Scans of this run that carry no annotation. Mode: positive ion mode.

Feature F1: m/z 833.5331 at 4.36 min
219.1742 ... 13.6
413.2652 ... 2.7
468.2109 ... 2.1
524.2712 ... 5.4
542.2704 ... 2.8
648.3359 ... 2.5
686.3824 ... 8.1
704.3858 ... 14.0
760.4554 ... 10.0
770.3461 ... 3.1
773.3414 ... 2.5
789.3813 ... 2.1
816.5268 ... 9.5
833.5433 ... 100.0

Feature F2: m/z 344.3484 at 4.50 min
88.1133 ... 4.2
98.9832 ... 8.5
152.0627 ... 2.9
153.0705 ... 2.9
168.0552 ... 3.2
174.9937 ... 8.4
215.0253 ... 6.4
233.0410 ... 2.7
250.9982 ... 11.9
309.1888 ... 4.3
327.0081 ... 25.5
327.0785 ... 100.0
327.2038 ... 8.8
344.3489 ... 52.1

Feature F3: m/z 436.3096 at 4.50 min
57.0723 ... 2.7
71.0877 ... 3.3
113.1328 ... 4.2
121.0269 ... 2.3
149.0234 ... 90.6
167.0331 ... 12.6
261.1477 ... 4.5
279.1599 ... 17.4
374.2642 ... 3.1
376.2918 ... 5.6
391.2829 ... 100.0
418.3878 ... 3.1
419.1624 ... 42.0
419.3108 ... 9.0

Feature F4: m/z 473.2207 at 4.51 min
117.0099 ... 1.6
147.0208 ... 12.1
147.1158 ... 3.9
159.0207 ... 1.7
165.0298 ... 5.1
210.9909 ... 3.4
225.0678 ... 1.2
229.0016 ... 5.4
305.0317 ... 5.1
361.0961 ... 12.3
387.1490 ... 1.4
413.2639 ... 1.1
417.1589 ... 100.0
473.2220 ... 46.9

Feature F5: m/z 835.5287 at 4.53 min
219.1728 ... 46.2
382.1651 ... 21.3
417.1529 ... 30.4
418.1636 ... 30.7
419.1573 ... 16.5
544.2722 ... 31.5
593.2665 ... 23.6
594.2620 ... 21.4
649.3077 ... 26.7
650.3363 ... 18.8
706.3783 ... 41.0
762.4330 ... 55.9
762.4819 ... 28.4
818.4866 ... 100.0

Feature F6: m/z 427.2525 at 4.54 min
88.1218 ... 0.9
164.9857 ... 18.2
176.9779 ... 0.8
178.9997 ... 23.5
180.9789 ... 0.8
247.0608 ... 10.4
247.0738 ... 2.5
261.0814 ... 7.9
329.1484 ... 4.2
344.9864 ... 1.7
366.9934 ... 1.8
427.2523 ... 100.0

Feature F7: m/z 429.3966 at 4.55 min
67.0577 ... 8.1
81.0717 ... 3.8
88.1137 ... 3.6
89.1150 ... 1.9
109.1018 ... 73.6
127.1111 ... 15.3
165.0969 ... 4.3
180.9971 ... 3.7
249.0564 ... 2.8
267.2695 ... 2.9
383.3314 ... 5.5
393.3703 ... 46.3
411.3803 ... 100.0
412.3935 ... 1.8

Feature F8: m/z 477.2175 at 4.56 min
147.1173 ... 2.3
159.0802 ... 3.2
193.0402 ... 2.5
213.1639 ... 5.3
215.1426 ... 13.1
223.0517 ... 19.7
243.1735 ... 4.9
271.2057 ... 22.2
279.1142 ... 32.4
305.0338 ... 19.4
335.1769 ... 61.8
361.0961 ... 46.5
417.1577 ... 100.0
477.2144 ... 7.2

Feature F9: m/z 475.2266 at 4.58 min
147.0209 ... 5.9
148.1219 ... 3.3
165.0289 ... 2.8
210.9961 ... 2.7
223.0514 ... 3.0
305.0352 ... 3.6
335.1789 ... 6.2
361.0995 ... 7.2
362.1029 ... 3.8
363.1052 ... 9.2
417.1622 ... 17.2
418.1631 ... 29.3
419.1660 ... 100.0
475.2270 ... 60.1

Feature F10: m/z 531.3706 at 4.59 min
59.0649 ... 11.4
119.0841 ... 5.3
133.0629 ... 4.9
475.2229 ... 1.6
531.3686 ... 100.0

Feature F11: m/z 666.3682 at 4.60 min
223.0528 ... 1.6
271.2053 ... 1.4
279.1149 ... 1.9
335.1766 ... 2.7
433.1529 ... 3.0
453.1212 ... 3.6
509.1860 ... 13.1
565.2471 ... 10.3
621.3104 ... 100.0
666.3683 ... 81.0

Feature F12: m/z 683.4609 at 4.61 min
280.1192 ... 2.2
336.1831 ... 2.9
337.1855 ... 2.2
454.1275 ... 3.2
455.1255 ... 4.4
509.1859 ... 3.1
510.1891 ... 10.9
511.1881 ... 17.6
566.2515 ... 6.2
567.2537 ... 16.9
621.3152 ... 4.5
622.3152 ... 17.1
623.3165 ... 100.0
624.4376 ... 3.8

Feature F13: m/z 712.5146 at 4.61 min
88.1138 ... 46.4
89.1168 ... 22.8
184.0765 ... 6.4
621.2775 ... 10.4
621.3038 ... 48.1
621.3296 ... 17.0
627.4269 ... 23.6
643.2939 ... 36.8
644.2883 ... 23.9
653.3507 ... 8.0
694.3649 ... 100.0
710.1481 ... 5.6
712.5224 ... 37.4

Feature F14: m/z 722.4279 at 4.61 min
60.0842 ... 0.8
101.1087 ... 2.0
102.1292 ... 35.6
279.1162 ... 0.5
335.1770 ... 0.6
509.1839 ... 1.7
565.2468 ... 1.8
621.3101 ... 27.0
720.1201 ... 0.5
722.4272 ... 100.0

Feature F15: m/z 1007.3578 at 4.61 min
173.1250 ... 2.4
386.4026 ... 14.6
638.3315 ... 42.1
639.3441 ... 18.8
643.3145 ... 51.7
887.1525 ... 11.0
895.2086 ... 27.7
895.2332 ... 36.0
901.2618 ... 11.1
901.2985 ... 25.0
1007.3592 ... 100.0

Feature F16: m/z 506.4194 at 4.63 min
88.1129 ... 71.6
171.1323 ... 4.2
321.1262 ... 11.6
377.0923 ... 14.6
377.1869 ... 27.8
405.2128 ... 6.5
433.2586 ... 17.2
443.3934 ... 2.3
471.2253 ... 3.9
489.1952 ... 9.5
489.2296 ... 9.5
489.3141 ... 50.7
489.3276 ... 19.8
506.4219 ... 100.0

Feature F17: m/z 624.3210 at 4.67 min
223.0508 ... 2.2
224.0558 ... 2.6
272.2101 ... 1.8
280.1167 ... 2.2
336.1791 ... 1.9
337.1828 ... 1.9
455.1285 ... 4.3
456.1300 ... 3.9
510.1860 ... 2.1
511.1905 ... 11.1
512.1923 ... 19.1
567.2499 ... 5.1
568.2560 ... 15.4
624.3180 ... 100.0

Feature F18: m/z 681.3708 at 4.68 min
215.1433 ... 2.7
223.0518 ... 5.7
241.1954 ... 1.4
243.1740 ... 1.3
271.2058 ... 6.9
279.1149 ... 7.9
335.1775 ... 11.9
397.0603 ... 2.4
453.1224 ... 12.1
509.1841 ... 35.0
565.2470 ... 40.8
621.3077 ... 100.0
622.3143 ... 2.7
681.3712 ... 8.1

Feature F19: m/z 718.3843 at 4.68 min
97.0754 ... 18.2
98.0807 ... 5.2
184.0760 ... 12.8
621.2787 ... 5.2
621.3026 ... 7.9
658.2959 ... 10.8
659.2631 ... 10.8
718.3790 ... 100.0

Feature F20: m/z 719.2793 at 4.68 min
99.0945 ... 1.7
124.9968 ... 0.9
184.0728 ... 28.3
367.0904 ... 1.4
391.1325 ... 0.7
397.0248 ... 1.0
453.0746 ... 0.9
463.3360 ... 0.9
629.2484 ... 0.8
659.2608 ... 3.2
701.5256 ... 0.8
701.5574 ... 2.8
717.2831 ... 0.8
719.2751 ... 100.0

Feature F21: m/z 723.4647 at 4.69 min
60.0846 ... 1.7
101.1095 ... 1.5
102.1289 ... 63.8
103.0879 ... 1.6
103.1323 ... 12.8
279.1136 ... 1.3
433.1532 ... 1.5
509.1840 ... 3.0
510.1862 ... 5.1
565.2510 ... 2.1
566.2524 ... 5.6
621.3098 ... 21.1
622.3122 ... 100.0
721.1284 ... 1.6

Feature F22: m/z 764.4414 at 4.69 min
143.1169 ... 5.4
143.1546 ... 100.0
144.1577 ... 23.9
306.2772 ... 7.1
335.1769 ... 6.5
509.1848 ... 18.6
565.2402 ... 16.7
579.5280 ... 4.8
621.3076 ... 81.2
622.3158 ... 3.3
663.3212 ... 4.8
704.2943 ... 5.3
704.3314 ... 3.0
764.4481 ... 48.3

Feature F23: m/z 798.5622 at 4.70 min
124.9983 ... 1.3
149.0207 ... 1.0
178.1230 ... 1.3
184.0729 ... 24.0
185.0711 ... 1.3
391.2895 ... 0.9
554.5182 ... 1.1
556.5292 ... 0.8
718.5693 ... 1.3
738.2671 ... 3.7
738.3003 ... 1.0
770.5192 ... 5.2
780.5472 ... 53.9
798.5542 ... 100.0

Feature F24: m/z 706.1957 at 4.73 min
343.0109 ... 22.9
357.0635 ... 43.8
357.0805 ... 21.7
358.0703 ... 32.0
373.0975 ... 50.0
374.1014 ... 20.5
430.0853 ... 26.8
431.0851 ... 35.8
432.0919 ... 24.3
433.0770 ... 40.0
449.1130 ... 37.7
621.3150 ... 33.6
646.2963 ... 100.0
671.1845 ... 20.9

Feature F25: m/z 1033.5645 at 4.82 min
413.2665 ... 61.1
643.2918 ... 65.0
1033.5656 ... 100.0

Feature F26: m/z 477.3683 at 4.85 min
59.0634 ... 34.4
223.0473 ... 2.5
271.2018 ... 3.2
279.1137 ... 4.9
305.0318 ... 4.0
311.1707 ... 1.8
335.1764 ... 9.9
361.0940 ... 4.8
394.2718 ... 2.2
417.1552 ... 19.3
445.3630 ... 6.6
459.4165 ... 2.5
460.2882 ... 3.4
477.3686 ... 100.0

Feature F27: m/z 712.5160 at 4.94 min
88.1136 ... 14.0
621.3293 ... 0.8
627.4412 ... 0.8
652.3033 ... 0.8
695.4940 ... 1.3
710.2255 ... 1.3
712.5116 ... 100.0

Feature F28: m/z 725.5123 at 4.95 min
100.1121 ... 4.1
101.1078 ... 6.2
102.1324 ... 3.3
133.0633 ... 2.0
184.0734 ... 100.0
335.1265 ... 19.4
413.2666 ... 15.8
542.4911 ... 4.3
643.2947 ... 24.4
666.4163 ... 3.5
684.2353 ... 34.1
707.5580 ... 4.4
708.4117 ... 5.5
708.4644 ... 3.7

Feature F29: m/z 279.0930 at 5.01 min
54.9860 ... 4.3
88.1143 ... 7.1
98.9756 ... 100.0
121.0307 ... 5.8
149.0235 ... 53.4
158.9962 ... 37.9
159.0310 ... 51.0
177.0092 ... 4.0
201.0462 ... 47.4
205.0864 ... 6.6
219.0190 ... 3.3
219.0544 ... 16.1
219.0873 ... 14.6
279.0916 ... 96.4

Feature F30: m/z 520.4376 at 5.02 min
88.1139 ... 78.3
102.1267 ... 1.4
102.1311 ... 6.1
133.0823 ... 2.4
184.0776 ... 4.7
391.2003 ... 5.5
447.2659 ... 8.8
460.3901 ... 1.5
503.2273 ... 3.1
503.2969 ... 6.0
503.3097 ... 2.3
503.3431 ... 9.3
520.4405 ... 100.0

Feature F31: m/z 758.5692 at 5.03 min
184.0734 ... 12.0
514.4619 ... 2.1
515.4684 ... 2.3
545.5062 ... 1.2
546.5248 ... 2.2
547.5114 ... 5.0
599.5060 ... 1.0
638.4478 ... 3.4
639.4530 ... 8.3
697.5284 ... 4.3
698.5286 ... 37.4
699.4485 ... 1.0
706.5057 ... 3.1
758.5625 ... 100.0

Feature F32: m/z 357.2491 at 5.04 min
84.0773 ... 1.4
88.1159 ... 7.3
102.0923 ... 1.6
118.9253 ... 2.6
133.0797 ... 3.6
136.9326 ... 2.7
162.9473 ... 22.6
180.9791 ... 2.1
184.0768 ... 3.2
222.0167 ... 10.7
236.2475 ... 8.4
264.2694 ... 11.4
348.2451 ... 27.9
357.2474 ... 100.0

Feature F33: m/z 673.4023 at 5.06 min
119.0866 ... 25.6
497.2639 ... 34.8
522.3734 ... 71.4
656.4982 ... 100.0

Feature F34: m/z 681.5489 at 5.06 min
59.0645 ... 0.9
468.4561 ... 0.8
468.4724 ... 2.0
474.4614 ... 2.2
492.4573 ... 0.8
492.4798 ... 0.8
498.4840 ... 15.8
509.1787 ... 1.2
565.2441 ... 1.4
565.2691 ... 1.3
621.3090 ... 13.2
622.4758 ... 33.6
639.3250 ... 1.3
681.5507 ... 100.0

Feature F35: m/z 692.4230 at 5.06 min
88.1132 ... 17.2
184.0747 ... 7.1
328.9391 ... 1.4
595.2194 ... 1.9
622.4885 ... 2.9
634.4446 ... 2.9
634.4691 ... 9.3
634.5048 ... 1.0
692.4156 ... 100.0

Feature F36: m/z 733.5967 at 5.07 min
184.0728 ... 29.3
675.5421 ... 100.0
733.5952 ... 18.2

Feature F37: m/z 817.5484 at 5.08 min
163.1118 ... 7.4
219.1744 ... 10.9
444.2123 ... 1.4
470.2227 ... 3.7
503.2971 ... 3.4
576.2628 ... 26.0
632.3297 ... 32.2
688.3947 ... 67.7
697.5198 ... 2.5
713.4960 ... 4.5
744.4602 ... 15.4
755.4688 ... 1.7
800.5241 ... 5.3
817.5425 ... 100.0

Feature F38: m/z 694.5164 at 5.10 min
74.0988 ... 2.8
184.0735 ... 1.3
304.2995 ... 1.2
407.2574 ... 1.6
448.7807 ... 1.8
474.4672 ... 5.9
492.4737 ... 3.0
579.5336 ... 100.0
654.4011 ... 1.3
662.4681 ... 1.0
664.9813 ... 7.0
677.5234 ... 1.6
694.5194 ... 73.6

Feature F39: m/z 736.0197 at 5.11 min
184.0754 ... 22.7
460.2795 ... 12.7
595.4757 ... 91.2
638.4779 ... 29.8
678.4659 ... 11.5
678.5023 ... 15.4
678.5291 ... 19.2
690.5223 ... 11.6
697.4883 ... 3.9
697.5065 ... 13.0
697.5331 ... 35.0
698.5157 ... 11.7
698.5604 ... 23.4
736.0150 ... 100.0

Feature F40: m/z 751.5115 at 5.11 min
146.9783 ... 0.9
184.0729 ... 28.5
546.4465 ... 3.0
546.4670 ... 1.4
568.4414 ... 5.7
568.4788 ... 1.1
691.4183 ... 1.6
692.4275 ... 9.3
697.5219 ... 1.6
720.4684 ... 0.6
733.5156 ... 1.0
751.5071 ... 100.0

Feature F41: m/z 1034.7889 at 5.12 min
104.1064 ... 4.1
413.2626 ... 52.2
414.2667 ... 39.2
643.2822 ... 53.9
643.3004 ... 15.1
644.2748 ... 7.9
644.3022 ... 100.0
697.5163 ... 24.6
974.4250 ... 16.6

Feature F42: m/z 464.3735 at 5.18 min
74.0980 ... 58.6
88.1135 ... 13.3
149.0206 ... 6.9
149.0412 ... 7.6
165.0399 ... 3.6
341.0111 ... 5.2
381.2146 ... 12.8
419.3243 ... 6.4
429.0894 ... 7.8
446.3685 ... 5.9
447.1152 ... 12.2
447.3476 ... 18.5
447.3788 ... 13.9
464.3704 ... 100.0

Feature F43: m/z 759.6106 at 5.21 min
184.0738 ... 26.5
683.5487 ... 1.2
701.5593 ... 100.0
759.6085 ... 17.6

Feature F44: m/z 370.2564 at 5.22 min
95.0883 ... 2.0
109.1031 ... 1.1
118.9217 ... 3.8
162.9464 ... 18.6
180.9610 ... 1.4
184.0728 ... 1.3
198.1442 ... 1.4
222.0047 ... 1.0
222.0198 ... 3.0
262.2524 ... 12.5
295.2089 ... 2.3
355.2515 ... 2.9
361.2508 ... 23.9
370.2556 ... 100.0

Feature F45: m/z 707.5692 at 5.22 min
184.0726 ... 0.5
494.4895 ... 1.7
500.4819 ... 1.4
518.4777 ... 1.0
524.4996 ... 13.3
648.4910 ... 23.4
707.5639 ... 100.0

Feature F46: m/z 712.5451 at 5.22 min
184.0725 ... 31.7
500.4909 ... 1.7
518.4933 ... 2.2
540.4744 ... 20.4
664.4662 ... 30.3
665.4719 ... 2.6
677.4885 ... 1.9
683.0067 ... 1.7
695.5046 ... 3.9
695.5314 ... 3.4
701.5553 ... 100.0
702.5399 ... 3.7
702.5784 ... 3.1
712.5406 ... 41.2

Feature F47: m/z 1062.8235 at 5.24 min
184.0721 ... 17.5
540.4758 ... 5.8
664.4703 ... 13.6
665.4616 ... 2.8
683.5462 ... 1.3
701.5574 ... 100.0
702.5514 ... 8.3
712.5471 ... 1.9
715.5587 ... 1.3
723.5362 ... 87.9
724.5339 ... 7.9
724.5692 ... 4.2
1059.4062 ... 4.6
1062.8162 ... 90.0

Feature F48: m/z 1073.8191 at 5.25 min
540.4724 ... 4.0
664.4634 ... 13.8
665.4739 ... 1.1
723.5379 ... 100.0
724.5405 ... 8.4
1073.8103 ... 56.6

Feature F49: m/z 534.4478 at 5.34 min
87.0652 ... 2.3
88.1136 ... 100.0
102.1298 ... 2.5
143.1221 ... 3.0
143.1524 ... 5.9
151.0900 ... 1.0
397.0356 ... 4.9
397.0539 ... 11.5
439.1026 ... 3.4
439.1304 ... 11.2
447.2781 ... 5.2
493.2114 ... 42.0
517.3273 ... 5.6

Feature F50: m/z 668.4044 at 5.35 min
159.0798 ... 8.7
175.0139 ... 2.0
213.1243 ... 1.1
215.1434 ... 7.7
231.0811 ... 4.9
251.1023 ... 1.9
253.1217 ... 10.0
271.2036 ... 1.5
309.1852 ... 2.5
539.2577 ... 12.8
595.3123 ... 29.2
623.3298 ... 4.7
623.3568 ... 10.5
651.3785 ... 100.0

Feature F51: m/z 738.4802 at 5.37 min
88.1133 ... 9.0
184.0747 ... 3.4
263.2402 ... 4.1
265.2518 ... 3.1
281.2457 ... 7.5
421.2582 ... 2.6
423.2772 ... 5.3
439.2700 ... 4.2
527.4905 ... 2.5
545.4908 ... 8.1
597.4592 ... 1.8
703.5158 ... 15.3
721.5220 ... 63.0
738.4891 ... 100.0

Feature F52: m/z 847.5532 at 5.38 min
194.1177 ... 2.1
219.1747 ... 9.3
552.3429 ... 19.1
574.2603 ... 5.1
686.3823 ... 2.5
718.4073 ... 2.0
770.5081 ... 18.6
774.4609 ... 2.5
787.5222 ... 10.0
787.5497 ... 2.3
788.5176 ... 2.4
789.5881 ... 2.0
830.5292 ... 15.7
847.5558 ... 100.0

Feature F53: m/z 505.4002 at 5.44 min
59.0636 ... 46.5
115.1307 ... 0.9
447.3777 ... 1.8
470.3844 ... 6.8
488.2065 ... 1.8
505.3986 ... 100.0

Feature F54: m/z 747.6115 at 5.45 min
184.0726 ... 39.2
575.4977 ... 1.5
671.5384 ... 1.3
687.3610 ... 1.2
689.5559 ... 100.0
711.5421 ... 1.6
742.5393 ... 1.1
743.5582 ... 2.5
744.5714 ... 1.1

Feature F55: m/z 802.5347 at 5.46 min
146.9831 ... 1.0
184.0740 ... 1.2
597.4814 ... 1.8
619.4668 ... 10.5
743.4580 ... 14.6
744.5491 ... 0.6
799.9744 ... 0.5
802.5315 ... 100.0

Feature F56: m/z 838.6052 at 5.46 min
184.0727 ... 11.0
694.4438 ... 1.8
753.5209 ... 9.3
780.5511 ... 100.0
838.6039 ... 20.7

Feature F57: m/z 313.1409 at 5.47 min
59.0603 ... 1.5
65.0420 ... 2.3
91.0555 ... 88.8
143.0436 ... 2.3
149.0228 ... 100.0
205.0851 ... 37.1
313.1422 ... 32.5

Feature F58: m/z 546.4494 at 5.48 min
89.0619 ... 6.4
100.1129 ... 100.0
270.2677 ... 22.3

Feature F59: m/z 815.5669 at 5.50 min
184.0737 ... 2.9
203.1453 ... 1.0
219.1748 ... 38.6
233.1905 ... 19.5
362.1689 ... 1.8
626.5224 ... 4.3
731.5661 ... 0.9
732.5491 ... 2.7
752.5063 ... 1.7
756.5417 ... 2.3
757.5483 ... 10.6
798.5384 ... 9.5
802.5401 ... 1.0
815.5615 ... 100.0

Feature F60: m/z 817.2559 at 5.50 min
179.1060 ... 2.2
184.0741 ... 10.8
219.1735 ... 5.3
470.2306 ... 1.2
730.5378 ... 100.0
800.5185 ... 2.6
817.2571 ... 6.9

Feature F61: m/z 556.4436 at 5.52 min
89.0613 ... 4.5
133.0858 ... 6.3
177.1086 ... 10.6
371.2138 ... 19.2
371.2321 ... 17.6
513.3936 ... 5.6
521.4488 ... 5.6
539.4025 ... 17.6
556.4414 ... 100.0

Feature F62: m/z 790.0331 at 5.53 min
184.0726 ... 12.5
185.0751 ... 2.1
570.4567 ... 2.0
601.5109 ... 1.8
693.4447 ... 2.5
694.4545 ... 1.6
729.2136 ... 2.8
730.5330 ... 8.9
731.5398 ... 100.0
732.5404 ... 21.5
752.5181 ... 21.3
753.5204 ... 18.8
768.4698 ... 2.9
790.0276 ... 10.1

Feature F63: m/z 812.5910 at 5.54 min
184.0722 ... 14.4
339.2917 ... 1.2
569.4500 ... 3.5
571.4404 ... 1.2
601.5197 ... 2.1
626.5233 ... 1.7
627.5219 ... 8.8
693.4496 ... 3.8
695.4495 ... 1.4
752.5212 ... 16.2
754.5321 ... 100.0
794.5790 ... 1.4
794.6136 ... 1.9
812.5860 ... 36.9

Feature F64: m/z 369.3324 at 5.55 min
57.0746 ... 12.1
59.0682 ... 8.5
71.0902 ... 18.7
85.0683 ... 50.4
179.1747 ... 13.2
184.1692 ... 10.1
197.1314 ... 20.8
267.2691 ... 62.6
282.1294 ... 8.3
282.2218 ... 8.3
310.2014 ... 13.0
324.3243 ... 26.7
352.1962 ... 34.8
369.3340 ... 100.0

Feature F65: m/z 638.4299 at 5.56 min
88.1137 ... 27.9
215.1459 ... 0.7
223.0518 ... 1.0
241.1936 ... 0.6
271.2050 ... 1.2
279.1124 ... 1.1
335.1765 ... 2.6
433.1602 ... 0.9
453.1247 ... 2.3
509.1865 ... 8.9
565.2474 ... 6.1
621.3077 ... 39.4
636.3899 ... 0.8
638.4332 ... 100.0

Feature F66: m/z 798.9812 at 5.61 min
125.0059 ... 3.8
149.0192 ... 16.6
167.0375 ... 17.6
184.0741 ... 72.6
219.1755 ... 20.2
261.1498 ... 5.5
279.1580 ... 37.0
391.2808 ... 100.0
391.3070 ... 40.4
392.2888 ... 27.0
494.3301 ... 53.0
756.5345 ... 37.4
756.5973 ... 28.1
778.5377 ... 28.5

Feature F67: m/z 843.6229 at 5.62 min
59.0637 ... 5.5
184.0738 ... 11.4
756.5535 ... 100.0

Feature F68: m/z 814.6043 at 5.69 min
184.0729 ... 12.5
631.4697 ... 2.0
755.4601 ... 2.0
756.5504 ... 100.0
814.6011 ... 24.0

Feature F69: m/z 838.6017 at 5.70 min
184.0728 ... 11.8
578.5205 ... 2.7
780.5508 ... 100.0
838.6022 ... 23.1

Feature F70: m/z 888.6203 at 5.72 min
184.0735 ... 10.2
611.5358 ... 4.2
628.5280 ... 1.0
757.5623 ... 1.3
830.5666 ... 100.0
871.5734 ... 1.1
888.6183 ... 21.6

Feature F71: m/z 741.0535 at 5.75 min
184.0740 ... 38.9
542.4911 ... 15.7
573.4888 ... 2.0
595.4664 ... 10.6
596.4705 ... 2.1
666.4810 ... 31.3
667.4835 ... 2.3
682.4633 ... 20.5
703.5676 ... 68.2
704.5770 ... 5.5
719.4623 ... 12.1
725.5535 ... 100.0
726.5529 ... 7.2
741.0518 ... 17.8

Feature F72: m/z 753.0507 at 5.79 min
184.0759 ... 45.4
542.4875 ... 21.5
619.4487 ... 9.7
619.4844 ... 8.5
666.4766 ... 27.9
703.5754 ... 59.8
704.5737 ... 18.1
705.5741 ... 14.7
706.5369 ... 11.7
725.5522 ... 100.0
726.5607 ... 15.1
726.5908 ... 10.7
743.4620 ... 18.6
753.0486 ... 10.9

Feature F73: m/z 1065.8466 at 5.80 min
184.0731 ... 16.3
542.4854 ... 5.4
666.4846 ... 14.9
685.5527 ... 1.3
703.5740 ... 100.0
704.5767 ... 6.3
704.6068 ... 1.3
725.5543 ... 60.2
726.5502 ... 5.5
782.5607 ... 2.5
1065.8419 ... 30.0

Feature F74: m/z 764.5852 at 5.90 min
184.0741 ... 27.0
337.2746 ... 7.9
578.5167 ... 1.3
623.5042 ... 100.0
706.5385 ... 39.7

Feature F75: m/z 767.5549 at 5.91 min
184.0741 ... 8.4
562.4819 ... 1.1
577.5276 ... 1.2
578.5220 ... 11.6
583.4765 ... 1.1
584.4734 ... 5.7
626.5114 ... 3.3
708.4675 ... 12.7
709.5552 ... 1.0
750.5325 ... 0.8
751.5867 ... 0.6
752.5807 ... 0.8
765.1029 ... 0.7
767.5464 ... 100.0

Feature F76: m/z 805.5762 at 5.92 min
146.9824 ... 1.1
184.0738 ... 20.0
600.5059 ... 2.1
621.4844 ... 2.0
622.4890 ... 11.5
745.4738 ... 1.3
746.4794 ... 14.0
787.6094 ... 0.8
802.9822 ... 0.5
805.5712 ... 100.0

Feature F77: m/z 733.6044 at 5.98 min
86.0982 ... 2.7
125.0003 ... 6.6
184.0730 ... 100.0
185.0760 ... 41.2
497.3427 ... 1.9
731.2139 ... 7.7

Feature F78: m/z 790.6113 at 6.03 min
184.0734 ... 23.7
369.3502 ... 3.2
604.5403 ... 1.4
605.5418 ... 6.7
649.5182 ... 13.5
732.5519 ... 100.0
757.5637 ... 1.7
758.5724 ... 1.5

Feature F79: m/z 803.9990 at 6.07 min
86.0981 ... 1.3
124.9983 ... 1.7
146.9813 ... 1.7
184.0726 ... 77.6
185.0749 ... 8.6
599.4989 ... 2.3
621.4827 ... 27.9
745.4764 ... 33.2
758.5681 ... 2.9
779.5345 ... 1.8
782.5657 ... 88.2
783.5707 ... 100.0
784.5748 ... 45.4
802.0001 ... 1.7

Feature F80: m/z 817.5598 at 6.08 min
184.0732 ... 22.8
185.0766 ... 2.7
628.5367 ... 2.8
645.4840 ... 4.8
717.5879 ... 2.5
758.5629 ... 8.0
759.5706 ... 100.0
769.4805 ... 4.6
804.5474 ... 2.7
805.5598 ... 2.1
806.5670 ... 29.4
807.5687 ... 5.5
808.5770 ... 4.7
809.5870 ... 3.9

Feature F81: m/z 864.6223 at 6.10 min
184.0731 ... 10.9
522.5238 ... 2.6
540.5330 ... 5.6
806.5663 ... 100.0
864.6227 ... 28.3

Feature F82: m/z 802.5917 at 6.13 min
184.0745 ... 14.4
219.1732 ... 5.3
220.1770 ... 1.0
478.3283 ... 1.1
480.3143 ... 0.9
526.3219 ... 1.9
782.5670 ... 10.8
802.5909 ... 100.0

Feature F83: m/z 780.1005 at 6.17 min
146.9822 ... 3.0
184.0732 ... 48.8
185.0765 ... 6.5
575.4993 ... 7.4
597.4848 ... 28.0
721.4745 ... 37.4
758.5628 ... 68.7
759.5695 ... 100.0
760.5739 ... 51.4
761.5768 ... 2.8

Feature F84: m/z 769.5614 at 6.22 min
146.9818 ... 1.5
184.0730 ... 28.5
185.0748 ... 1.7
502.3279 ... 1.7
575.5017 ... 3.2
597.4828 ... 11.8
600.5005 ... 1.7
628.5175 ... 1.2
721.4751 ... 15.5
722.4851 ... 1.6
758.5663 ... 100.0
759.5686 ... 13.7
760.5715 ... 2.7
761.5770 ... 2.6

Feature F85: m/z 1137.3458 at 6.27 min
184.0728 ... 9.8
502.3095 ... 3.3
758.5651 ... 100.0
759.5367 ... 3.1
759.5684 ... 10.7
784.5813 ... 54.1
785.5865 ... 5.2
785.6157 ... 1.3
806.5505 ... 1.0
808.6142 ... 4.2

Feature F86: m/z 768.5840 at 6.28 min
184.0739 ... 17.0
579.5342 ... 20.4
581.5258 ... 0.7
583.5469 ... 1.5
585.4849 ... 1.2
599.4842 ... 1.0
599.5087 ... 1.6
626.4966 ... 0.7
627.5281 ... 1.7
709.4728 ... 1.8
751.5232 ... 0.5
751.5629 ... 1.7
759.5765 ... 1.7
768.5843 ... 100.0

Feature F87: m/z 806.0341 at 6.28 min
125.0014 ... 2.8
146.9806 ... 2.9
184.0741 ... 67.8
185.0792 ... 5.0
505.3471 ... 2.2
601.5215 ... 8.3
623.5007 ... 37.2
747.4940 ... 49.5
747.5905 ... 1.6
784.5804 ... 61.4
785.5837 ... 100.0
786.5930 ... 40.5
787.6027 ... 2.5
804.0074 ... 1.9

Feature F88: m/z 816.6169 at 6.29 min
184.0739 ... 35.2
631.5529 ... 3.8
675.5282 ... 1.8
758.5671 ... 100.0
784.5828 ... 1.1
808.5817 ... 4.7

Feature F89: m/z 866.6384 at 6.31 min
184.0745 ... 11.7
605.5473 ... 6.1
606.5520 ... 42.4
683.4279 ... 1.2
765.5443 ... 1.2
782.5585 ... 1.4
806.5561 ... 1.5
808.5776 ... 100.0

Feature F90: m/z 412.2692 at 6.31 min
163.0193 ... 15.6
319.1967 ... 100.0
320.1933 ... 41.7
320.2172 ... 21.9
321.2098 ... 49.4
322.2198 ... 3.7
345.1999 ... 7.6
345.2154 ... 26.5
346.2149 ... 22.8

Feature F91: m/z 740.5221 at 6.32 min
203.1783 ... 1.4
313.2742 ... 14.5
330.2789 ... 1.4
599.5002 ... 100.0
740.5193 ... 38.9

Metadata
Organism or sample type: Homo sapiens
Sample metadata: clinical group: healthy control; method: reversed-phase LC-MS, positive mode, QTOF; material: plasma; treatment: peak exercise
Title: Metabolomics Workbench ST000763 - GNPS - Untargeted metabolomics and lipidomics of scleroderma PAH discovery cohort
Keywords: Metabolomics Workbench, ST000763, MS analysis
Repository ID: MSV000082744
